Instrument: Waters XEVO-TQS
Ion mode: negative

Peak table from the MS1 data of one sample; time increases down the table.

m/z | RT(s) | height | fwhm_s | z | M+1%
196.988 | 528 | 1.3e6 | 16 | - | -
233.096 | 528 | 1.2e6 | 11 | - | -
196.732 | 528 | 1.2e6 | 24 | - | -
274.003 | 528 | 1.1e6 | 16 | - | -
140.649 | 528 | 1.1e6 | 18 | - | -
254.990 | 528 | 9.2e5 | 18 | - | -
62.027 | 528 | 7.5e5 | 26 | - | -
273.939 | 528 | 7.4e5 | 24 | - | -
337.252 | 528 | 6.5e5 | 21 | - | -
116.576 | 531 | 3.3e6 | 11 | - | -
194.876 | 531 | 2.9e6 | 18 | - | -
233.031 | 531 | 1.2e6 | 18 | - | -
173.941 | 531 | 1.1e6 | 18 | - | -
273.747 | 531 | 1.0e6 | 40 | - | -
178.742 | 531 | 9.0e5 | 18 | - | -
232.647 | 533 | 1.2e6 | 24 | - | -
232.455 | 533 | 1.0e6 | 13 | - | -
255.310 | 533 | 1.0e6 | 16 | - | -
220.996 | 533 | 1.0e6 | 29 | - | -
305.116 | 533 | 4.8e5 | 18 | - | -
194.427 | 536 | 1.3e6 | 29 | - | -
196.668 | 536 | 1.0e6 | 24 | - | -
211.073 | 536 | 8.1e5 | 32 | - | -
336.548 | 536 | 6.2e5 | 13 | - | -
304.604 | 536 | 5.9e5 | 21 | - | -
156.783 | 536 | 5.3e5 | 13 | - | -
140.713 | 539 | 1.4e6 | 18 | - | -
118.817 | 539 | 1.1e6 | 29 | - | -
140.585 | 541 | 1.2e6 | 24 | - | -
197.116 | 541 | 1.0e6 | 26 | - | -
66.061 | 541 | 7.4e5 | 21 | - | -
221.188 | 541 | 5.4e5 | 18 | - | -
259.087 | 541 | 4.5e5 | 34 | - | -
337.636 | 541 | 3.7e5 | 24 | - | -
172.596 | 544 | 3.3e6 | 37 | - | -
117.025 | 544 | 2.5e6 | 13 | - | -
194.491 | 544 | 2.3e6 | 34 | - | -
233.160 | 544 | 1.4e6 | 16 | - | -
196.860 | 544 | 1.3e6 | 42 | - | -
172.404 | 544 | 1.1e6 | 18 | - | -
